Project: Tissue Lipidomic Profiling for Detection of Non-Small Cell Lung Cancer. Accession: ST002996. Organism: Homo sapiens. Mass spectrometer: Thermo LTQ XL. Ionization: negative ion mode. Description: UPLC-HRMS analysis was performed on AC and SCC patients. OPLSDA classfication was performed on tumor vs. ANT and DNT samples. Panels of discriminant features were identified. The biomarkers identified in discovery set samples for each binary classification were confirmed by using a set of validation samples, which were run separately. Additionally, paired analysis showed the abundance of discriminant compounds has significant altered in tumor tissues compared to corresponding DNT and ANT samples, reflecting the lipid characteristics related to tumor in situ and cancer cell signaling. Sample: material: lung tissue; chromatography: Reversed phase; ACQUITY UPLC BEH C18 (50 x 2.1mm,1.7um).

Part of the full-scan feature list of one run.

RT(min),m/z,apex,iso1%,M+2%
7.40,109.9980,4.5e4,-,-
7.42,626.5355,1.9e5,57,-
7.42,222.0146,1.2e5,-,-
7.42,132.0187,9.8e4,-,-
7.42,303.2321,9.3e4,-,-
7.42,183.0298,9.2e4,-,-
7.42,155.0083,6.4e4,-,-
7.46,726.5244,1.5e5,-,-
7.46,626.4975,6.4e4,-,-
7.48,180.0300,9.3e4,-,-
7.50,112.9818,1.5e5,-,-
7.52,778.4981,1.5e5,-,-
7.52,119.0234,8.4e4,-,-
7.52,820.5735,7.2e4,-,-
7.54,768.5321,2.5e5,52,-
7.54,132.0286,1.1e5,-,-
7.54,194.8920,1.0e5,-,-
7.54,265.1471,7.8e4,-,-
7.54,621.5195,5.0e4,-,-
7.56,822.5864,4.8e5,50,-
7.56,194.6412,2.0e5,-,-
7.56,847.5494,1.4e5,-,-
7.58,115.0020,8.7e4,-,-
7.58,151.0134,7.7e4,-,-
7.58,598.4957,7.5e4,-,-
7.60,754.5290,1.3e5,-,-
7.60,733.5024,6.9e4,-,-
7.62,778.6201,2.8e5,-,-
7.62,672.4961,2.5e5,50,-
7.62,778.4440,1.0e5,-,-
7.63,608.5246,5.3e5,41,-
7.63,794.5334,4.1e5,49,-
7.63,744.5542,3.9e5,-,-
7.63,846.5460,3.2e5,-,-
7.63,779.4872,2.1e5,-,-
7.63,759.5164,1.5e5,-,-
7.63,716.5778,6.6e4,-,-
7.63,169.0856,6.1e4,-,-
7.65,676.5130,1.8e5,61,-
7.67,702.5101,1.2e5,-,-
7.67,884.5332,7.8e4,-,-
7.69,871.5698,3.9e5,78,33
7.69,770.5326,3.6e5,-,-
7.69,851.5589,1.5e5,-,-
7.69,849.6054,1.3e5,-,-
7.69,804.4744,1.2e5,-,-
7.69,158.9740,1.1e5,-,-
7.69,203.1373,1.0e5,-,-
7.69,201.3959,6.8e4,-,-
7.69,203.3882,6.2e4,-,-
7.71,715.5741,1.4e5,-,-
7.71,778.4977,1.1e5,-,-
7.71,821.5583,8.6e4,-,-
7.71,115.9190,6.5e4,-,-
7.73,745.5583,2.3e5,44,-
7.73,783.5172,1.1e5,-,-
7.73,785.5174,6.6e4,-,-
7.75,875.5641,2.2e5,44,-
7.75,752.5503,1.9e5,-,-
7.77,816.5511,2.9e5,-,-
7.77,848.6023,2.7e5,-,-
7.77,746.5360,2.2e5,-,-
7.77,701.5118,2.1e5,-,-
7.77,201.1451,1.1e5,-,-
7.77,852.5204,8.4e4,-,-
7.77,1142.2251,7.2e4,-,-
7.77,213.6492,5.6e4,-,-
7.79,728.5225,3.6e5,43,-
7.79,796.5471,3.0e5,-,-
7.79,922.5766,8.7e4,-,-
7.79,761.5811,7.8e4,-,-
7.79,770.5024,7.7e4,-,-
7.79,719.4855,7.4e4,-,-
7.79,158.0808,7.1e4,-,-
7.81,898.6182,1.6e5,47,-
7.81,281.2477,5.5e4,-,-
7.83,101.5105,1.1e5,-,-
7.83,101.6203,7.0e4,-,-
7.83,101.6218,6.1e4,-,-
7.85,726.5343,2.6e5,-,-
7.85,774.9424,2.5e5,-,-
7.85,842.5888,1.1e5,-,-
7.86,880.5644,7.4e4,-,-
7.86,101.5088,7.3e4,-,-
7.86,729.5613,6.7e4,-,-
7.88,827.6259,5.2e5,56,-
7.88,801.6100,4.4e5,45,-
7.88,795.5160,9.9e4,-,-
7.90,810.5614,1.3e5,-,-
7.90,879.5923,9.7e4,-,-
7.90,265.1471,6.4e4,-,-
7.92,928.5902,1.8e5,53,-
7.92,728.5576,1.3e5,-,-
7.92,180.0300,1.0e5,-,-
7.92,303.2322,9.2e4,-,-
7.94,581.5250,5.2e5,-,-
7.94,775.4465,1.6e5,-,-
7.94,571.4963,6.1e4,-,-
7.94,836.5774,4.8e4,-,-
7.96,649.5126,3.8e5,-,-
7.96,906.6216,1.5e5,65,-
7.96,829.6331,1.2e5,-,-
7.96,144.0188,8.2e4,-,-
7.96,115.0384,7.3e4,-,-
7.96,863.5986,6.2e4,-,-
7.96,1155.2344,5.9e4,-,-
7.96,218.0096,5.1e4,-,-
7.98,209.6413,4.2e4,-,-
8.00,194.0094,5.6e4,-,-
8.02,749.5820,8.6e4,-,-
8.04,813.5796,9.7e4,-,-
8.04,826.5972,7.3e4,-,-
8.04,192.0217,5.4e4,-,-
8.04,171.0297,4.6e4,-,-
8.06,794.5664,2.4e5,-,-
8.06,842.5706,1.1e5,-,-
8.06,818.5676,7.3e4,-,-
8.06,213.0041,6.5e4,-,-
8.06,196.9830,6.2e4,-,-
8.06,808.5118,6.1e4,-,-
8.06,179.0546,5.1e4,-,-
8.06,677.5164,4.5e4,-,-
8.06,173.0080,3.5e4,-,-
8.08,834.6013,2.4e5,-,-
8.08,830.5232,1.2e5,-,-
8.08,183.0297,1.0e5,-,-
8.08,187.0247,4.8e4,-,-
8.08,207.8999,4.4e4,-,-
8.08,143.0347,3.2e4,-,-
8.09,825.5640,2.2e5,-,-
8.09,820.5616,1.2e5,-,-
8.09,727.5298,1.1e5,-,-
8.09,115.9190,6.6e4,-,-
8.09,837.5878,5.3e4,-,-
8.09,761.5804,5.0e4,-,-
8.11,770.5689,3.1e5,52,-
8.11,874.6161,1.9e5,59,-
8.11,207.6491,8.8e4,-,-
8.11,103.0384,6.9e4,-,-
8.11,233.1537,6.6e4,-,-
8.11,858.5208,6.2e4,-,-
8.11,101.0227,5.3e4,-,-
8.11,127.0133,4.9e4,-,-
8.13,852.5743,3.2e5,59,-
8.13,898.5778,2.2e5,47,-
8.15,821.5651,9.8e4,-,-
8.15,795.5729,7.5e4,-,-
8.15,849.6047,6.8e4,-,-
8.15,238.8908,5.1e4,-,-
8.15,297.2427,4.9e4,-,-
8.17,853.6425,5.4e5,33,13
8.17,761.5167,2.4e5,-,-
8.17,854.6418,1.9e5,35,-
8.17,830.6738,1.7e5,-,-
8.17,159.0297,8.2e4,-,-
8.17,123.9004,7.2e4,-,-
8.17,165.0181,4.5e4,-,-
8.19,698.9091,5.7e4,-,-
8.19,171.0650,5.0e4,-,-
8.19,687.5435,4.9e4,-,-
8.19,666.0583,4.6e4,-,-
8.19,876.6232,4.2e4,-,-
8.19,142.0494,3.4e4,-,-
8.19,117.0176,3.3e4,-,-
8.21,901.5787,5.5e4,-,-
8.23,738.5347,3.1e5,21,-
8.23,764.5506,1.1e5,-,-
8.23,692.5133,6.9e4,-,-
8.23,660.5564,5.2e4,-,-
8.23,145.0854,4.1e4,-,-
8.25,749.5789,1.1e5,-,-
8.25,213.0041,9.3e4,-,-
8.25,119.0234,8.9e4,-,-
8.25,299.2583,4.3e4,-,-
8.27,772.5933,3.7e5,40,-
8.27,221.0236,8.0e4,-,-
8.27,209.0092,4.3e4,-,-
8.27,201.1119,3.4e4,-,-
8.27,155.0347,3.4e4,-,-
8.27,152.0337,3.0e4,-,-
8.27,193.0343,2.7e4,-,-
8.29,868.6057,1.1e5,-,-
8.29,1026.1601,8.3e4,-,-
8.29,163.0021,4.4e4,-,-
8.29,127.9973,3.6e4,-,-
8.29,785.5146,3.1e4,-,-
8.31,840.6102,4.9e5,55,-
8.31,148.9977,4.5e5,12,-
8.31,146.0344,9.7e4,-,-
8.31,865.6146,7.2e4,-,-
8.31,130.0493,5.9e4,-,-
8.31,687.5148,5.0e4,-,-
8.31,109.9979,4.5e4,-,-
8.31,223.1328,4.0e4,-,-
8.31,193.0143,3.3e4,-,-
8.31,313.2379,3.2e4,-,-
8.33,224.0203,1.2e5,-,-
8.33,161.0090,1.2e5,-,-
8.33,132.8662,1.1e5,-,-
8.33,148.0137,7.4e4,-,-
